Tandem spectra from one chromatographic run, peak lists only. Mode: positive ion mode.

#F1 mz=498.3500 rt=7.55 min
strong (>30%): 479.3936 480.3461
medium (5-30%): 104.1130 184.0451 185.0904

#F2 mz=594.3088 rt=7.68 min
strong (>30%): 534.2988 535.2669
medium (5-30%): 184.0229 475.2055 478.2513 533.5261 575.4590 576.4147 577.1999
weak (<5%): 536.2625 585.6144

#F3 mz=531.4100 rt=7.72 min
strong (>30%): 104.1070 184.0736 185.0773 531.4056
medium (5-30%): 105.1102 186.0779 512.3938 513.3964

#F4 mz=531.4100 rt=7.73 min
strong (>30%): 184.0850 512.4385 513.4307
medium (5-30%): 185.0779 186.0705
weak (<5%): 511.6715

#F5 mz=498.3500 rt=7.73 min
strong (>30%): 104.1069 184.0736 185.0772 186.0779
medium (5-30%): 105.1102 480.3336 498.3467

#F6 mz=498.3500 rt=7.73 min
strong (>30%): 479.4441 480.3869
medium (5-30%): 104.0979 184.0895 185.0897 186.0648 481.3146 498.3455
weak (<5%): 478.3905

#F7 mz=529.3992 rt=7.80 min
strong (>30%): 184.0837 511.4339 512.4088
medium (5-30%): 185.0504

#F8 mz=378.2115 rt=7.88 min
strong (>30%): 99.0437 115.0415 157.1314 360.2796 361.2118
medium (5-30%): 85.0413 97.0702 101.0674 111.1290 113.0463 123.0293 141.1484 195.1140 248.1106 290.3154 318.2532 342.3028 343.3115

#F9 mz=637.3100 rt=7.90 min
strong (>30%): 581.2439
medium (5-30%): 393.0873 525.1818 637.3073

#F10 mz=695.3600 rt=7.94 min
strong (>30%): 451.1575 565.4727 634.6784 635.4846 637.4205 677.4724 678.5689 686.2817 686.8950
medium (5-30%): 325.2975 391.1886 393.3323 435.3764 437.3358 607.2800 651.5096 656.8823 659.5803

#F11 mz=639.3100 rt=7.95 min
strong (>30%): 527.1873 583.2501
medium (5-30%): 393.0869 394.0901 395.0922 526.1849 582.2471 639.3134

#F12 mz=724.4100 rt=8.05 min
strong (>30%): 663.4970 706.3130 707.5079 715.8206
medium (5-30%): 422.2755 453.2998 493.3212 593.3741 594.3850 619.7159 636.1240 664.4288 665.4576 666.4816 680.4888 688.2311 689.4907 716.5771

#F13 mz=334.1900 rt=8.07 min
strong (>30%): 97.0823 101.1235 115.1289 215.2014 316.2526 317.1244
medium (5-30%): 99.0777 109.0678 113.0850 123.0903 149.1030 157.0940 169.2127 171.1476 187.1462 271.0805 274.2130 299.1920

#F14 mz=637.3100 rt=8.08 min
strong (>30%): 581.2439 637.3072
medium (5-30%): 393.0872 525.1818

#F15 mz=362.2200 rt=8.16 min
strong (>30%): 344.3514 345.1680
medium (5-30%): 99.0634 101.0806 111.1045 113.0806 115.0662 123.0714 139.1341 141.0985 157.0906 215.1429 260.1075 285.1222 302.3033 326.3086 327.2940 343.3206

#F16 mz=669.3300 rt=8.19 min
strong (>30%): 369.1835 557.2083 613.2708 669.3331
medium (5-30%): 313.1208
weak (<5%): 283.1103

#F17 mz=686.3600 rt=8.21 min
strong (>30%): 184.0735 386.2096 401.2094
medium (5-30%): 133.0864 177.1127 226.0632 230.0950 241.0624 245.0938 356.1991 369.1841 571.4130 613.2729 669.3312
weak (<5%): 123.0424 189.0305 355.0745 457.1644

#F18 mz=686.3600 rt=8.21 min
strong (>30%): 669.4211
medium (5-30%): 386.1899 401.2108 668.5986

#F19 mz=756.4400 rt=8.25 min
strong (>30%): 613.2708 669.3319
medium (5-30%): 133.0862 184.0740 369.1841 557.2119 756.4428

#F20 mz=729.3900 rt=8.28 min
strong (>30%): 670.4611 671.4341
medium (5-30%): 669.4986
weak (<5%): 711.5092

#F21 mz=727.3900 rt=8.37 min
strong (>30%): 613.2712 669.3325 727.3838
medium (5-30%): 123.0416 181.0839 192.9753 195.0990 237.1121 239.0827 252.1683 264.1115 369.1855 381.9749 557.2117 649.5397 678.3950 696.2321 712.0394

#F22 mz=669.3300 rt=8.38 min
strong (>30%): 369.1831 557.2077 613.2701 669.3320
medium (5-30%): 313.1205

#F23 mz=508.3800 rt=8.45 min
strong (>30%): 104.0928 490.3680
medium (5-30%): 184.0685 377.1950 378.2901 431.3299 447.4275 448.2954 449.2297 450.2541 489.4001 491.2883
weak (<5%): 123.0774 157.0606 393.3063 419.3567 473.3568

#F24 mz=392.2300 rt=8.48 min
strong (>30%): 357.2562 374.3016 375.2090
medium (5-30%): 97.0897 99.0406 113.1487 114.8939 123.1545 149.1054 157.0555 195.2150 261.9116 279.2505 280.2090 329.2235 332.0581 336.3655 373.3613

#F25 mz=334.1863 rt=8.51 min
strong (>30%): 101.1169 169.1177 316.1996 317.1115
medium (5-30%): 97.0563 99.0279 109.0271 113.0298 115.1506 123.1668 141.0118 149.0544 157.1048 171.1715 215.0550 274.2601 298.3650 299.1598

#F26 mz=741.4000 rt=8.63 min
strong (>30%): 627.2852 683.3478
medium (5-30%): 369.1826 741.3967
weak (<5%): 123.0420

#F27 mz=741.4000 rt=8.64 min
strong (>30%): 683.3511
medium (5-30%): 723.5018

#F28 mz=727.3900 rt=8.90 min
strong (>30%): 597.3185 667.3805 669.4982 708.6941 709.5632
medium (5-30%): 237.0814 295.2484 337.2350 425.1959 439.0289 483.2702 497.2334 539.2100 613.1641 629.4321 639.4559 691.5330 710.5102

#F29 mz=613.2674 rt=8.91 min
strong (>30%): 313.1206 557.2080
medium (5-30%): 181.0265 189.0315 227.0476 245.0944 283.1104 369.1834 501.1452 613.2711

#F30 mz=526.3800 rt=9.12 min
strong (>30%): 184.0684 507.4359 508.4032
medium (5-30%): 185.0540
weak (<5%): 506.5177

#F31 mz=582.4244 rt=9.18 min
strong (>30%): 524.4082 565.4429
medium (5-30%): 283.2319 547.4819 564.5015
weak (<5%): 546.5931

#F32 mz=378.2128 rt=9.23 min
strong (>30%): 99.1008 115.0461 248.1375 360.3389 361.2799
medium (5-30%): 95.0945 97.0960 101.0871 111.0797 113.0571 123.1304 141.1080 142.1283 156.9974 318.2646 342.2111 343.2188 359.4427

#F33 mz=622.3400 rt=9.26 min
strong (>30%): 562.3713 604.5015 605.3937
medium (5-30%): 184.1198 459.3484 481.4632 492.4038 503.3958 506.4023 561.5975 563.3302 564.4370 587.2480 603.5735 613.1785 614.1111 616.1022
weak (<5%): 340.2876

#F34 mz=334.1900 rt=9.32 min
strong (>30%): 97.0662 169.0518 316.2522 317.1208
medium (5-30%): 99.1135 101.1327 109.1039 111.0846 113.0679 115.0710 131.1226 141.1378 149.0868 157.1049 167.1321 171.1472 215.1175 299.1302

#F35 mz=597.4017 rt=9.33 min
strong (>30%): 219.1748
weak (<5%): 123.0419

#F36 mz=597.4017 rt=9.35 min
strong (>30%): 219.1656
medium (5-30%): 524.3058 579.6155 580.4172
weak (<5%): 578.4683

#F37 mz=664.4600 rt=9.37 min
strong (>30%): 184.0494
medium (5-30%): 608.5681 646.5378 647.5506 656.0668

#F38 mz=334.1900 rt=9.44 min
strong (>30%): 169.0791 171.2153 316.2452 317.1826
medium (5-30%): 97.1191 99.0800 113.0721 115.1083 123.0005 149.0777 157.1649 167.0295 215.0578 257.1081 271.2150 274.1808 298.3634 299.1241

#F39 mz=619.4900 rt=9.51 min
strong (>30%): 339.2688
medium (5-30%): 601.4130

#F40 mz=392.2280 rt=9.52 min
strong (>30%): 357.2428 373.2931 374.2513 375.1394
medium (5-30%): 99.1050 111.0997 113.0404 115.1264 149.0033 150.0864 157.1304 165.0018 195.1273 279.2529 280.1365 329.2599 332.1555 341.1907

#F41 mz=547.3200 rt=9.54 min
strong (>30%): 487.2865 529.3987 530.3293
medium (5-30%): 387.3896 417.2336 433.3572 459.2812 485.4542 488.3309 489.3153 501.3762 503.1930 511.3036 512.2535 528.5297
weak (<5%): 389.2893 415.3254 447.4563

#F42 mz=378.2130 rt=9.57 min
strong (>30%): 99.0740 115.0970 157.0514 360.3125 361.2336
medium (5-30%): 95.0963 101.0763 111.1385 113.1191 123.1395 141.1302 231.2453 248.1893 264.2534 290.3009 318.1497 343.2557 359.3938

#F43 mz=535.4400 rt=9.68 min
strong (>30%): 517.4395
medium (5-30%): 375.3771 377.3402 391.3449 457.4348 467.4356 485.4183 499.4306 503.4364
weak (<5%): 357.3723

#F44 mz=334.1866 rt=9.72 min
strong (>30%): 316.2899 317.1588
medium (5-30%): 99.0670 109.1449 113.0401 115.1088 149.1311 157.0724 167.1389 169.1621 171.1220 215.1689 243.0851 272.1600 274.3252 276.2331 299.1990 325.3534

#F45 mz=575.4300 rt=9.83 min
strong (>30%): 297.2118 557.5218
medium (5-30%): 295.1776 387.2653 389.3400 401.3824 445.3691 461.3453 515.3275 517.3415 539.4949 556.6231 558.3718
weak (<5%): 403.3440 443.2876 487.4332 521.4895

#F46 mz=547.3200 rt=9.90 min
strong (>30%): 97.0643 97.1009 99.0441 101.0599 109.1018 113.0598 121.1018 123.0417 123.1166 133.0859 177.1133 255.1216 267.1212 269.1368 322.2362 374.2251 487.2646 487.4162

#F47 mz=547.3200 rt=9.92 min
strong (>30%): 487.3058 529.4261 530.3718
medium (5-30%): 321.3533 361.3192 389.1317 417.2824 433.2362 447.3250 459.2339 471.3012 473.3901 485.4367 489.3596 503.3919 511.4048 512.3514 528.5909

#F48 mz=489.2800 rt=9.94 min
strong (>30%): 471.4120 472.4403 480.8190
medium (5-30%): 359.2837 377.3263 389.3573 401.2677 429.2082 431.3329 443.4854 445.2610 454.4013 470.4391
weak (<5%): 283.2194 321.2171 347.3343 407.3249 415.4058

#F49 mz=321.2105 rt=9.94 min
strong (>30%): 321.2101
weak (<5%): 95.0853 109.1014 123.0805 123.1171 135.1170 137.0964 146.9824 149.1320 233.1153 233.1517 261.1097 261.1468 275.1642 303.1207 303.1602 303.1955 303.2323

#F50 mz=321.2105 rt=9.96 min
strong (>30%): 303.2374 321.2117
medium (5-30%): 261.1469 263.2344 285.2974
weak (<5%): 123.0885 191.1897 193.2177 207.2274 221.1422 233.1898 259.1572 275.1447 277.3101 279.1998 293.3013 304.2832

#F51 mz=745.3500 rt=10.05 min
strong (>30%): 184.0737 631.2372 687.2977
medium (5-30%): 97.8618 123.0419 133.0862 177.1122 181.0842 185.0772 255.1204 387.1519 406.2459 409.0819 481.7807 615.3594 635.2778 641.6703 687.0461

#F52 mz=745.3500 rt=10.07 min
strong (>30%): 687.2790 727.6436
medium (5-30%): 184.0294 615.3578 685.4206 727.0149 728.5713
weak (<5%): 557.3425 687.8818

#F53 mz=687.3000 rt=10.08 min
strong (>30%): 387.1494 575.1733 631.2361 687.2984
medium (5-30%): 198.9926 331.0869 519.1107

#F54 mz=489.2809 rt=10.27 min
strong (>30%): 445.2858 446.3896 471.4039 472.3348 480.8013
medium (5-30%): 317.2587 357.2624 359.2736 377.1821 389.2292 401.3830 415.4331 427.3522 429.3111 431.3197 443.4178 457.5074 470.4359

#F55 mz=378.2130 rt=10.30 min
strong (>30%): 97.0568 99.0471 101.0082 113.0727 115.0238 157.0961 248.1685 318.1118 359.3386 360.2891 361.1549
medium (5-30%): 95.1027 123.0081 139.1428 141.0240 159.1486 274.2067 343.1988

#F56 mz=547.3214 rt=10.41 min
strong (>30%): 528.5844 529.5126 530.3746
medium (5-30%): 305.1705 375.2357 405.4029 417.1311 459.3870 473.4348 487.2827 489.3967 501.5237 503.4139 510.6950 511.4698 512.4313 515.4518 538.7410

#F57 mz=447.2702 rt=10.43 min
strong (>30%): 430.3326 431.2043
medium (5-30%): 97.0709 99.0432 109.1227 115.0874 123.0890 126.0333 141.1364 157.0357 169.0594 204.0287 318.1873 371.2410 388.0620 403.2457 413.1875 429.3178

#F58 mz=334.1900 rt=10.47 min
strong (>30%): 101.0502 316.2598 317.2160
medium (5-30%): 111.1288 113.1383 115.1549 121.1370 123.0863 141.1879 148.9775 157.1312 167.1446 169.1034 171.1361 215.1082 271.0482 274.2455 299.3109

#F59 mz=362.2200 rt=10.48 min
strong (>30%): 344.1625 345.1403
medium (5-30%): 95.0882 99.0253 101.0398 111.0258 113.1448 115.0699 123.1279 132.1434 141.1082 157.1765 243.2405 302.1814 327.2346
weak (<5%): 151.1530 215.1703 299.3126

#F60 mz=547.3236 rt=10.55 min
strong (>30%): 528.4642 529.4075 530.3279
medium (5-30%): 267.2253 305.1741 341.2510 417.3014 433.3528 459.3377 486.7773 487.4633 489.3690 501.3577 503.4633 511.4775 512.4240 515.4500 538.4933

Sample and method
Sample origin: Homo sapiens
Instrument: LTQ Velos ETD
Study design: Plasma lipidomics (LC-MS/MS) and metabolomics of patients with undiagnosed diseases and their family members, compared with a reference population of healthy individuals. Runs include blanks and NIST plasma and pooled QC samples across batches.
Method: LC-MS/MS lipidomics, positive mode
Material: blood plasma
Data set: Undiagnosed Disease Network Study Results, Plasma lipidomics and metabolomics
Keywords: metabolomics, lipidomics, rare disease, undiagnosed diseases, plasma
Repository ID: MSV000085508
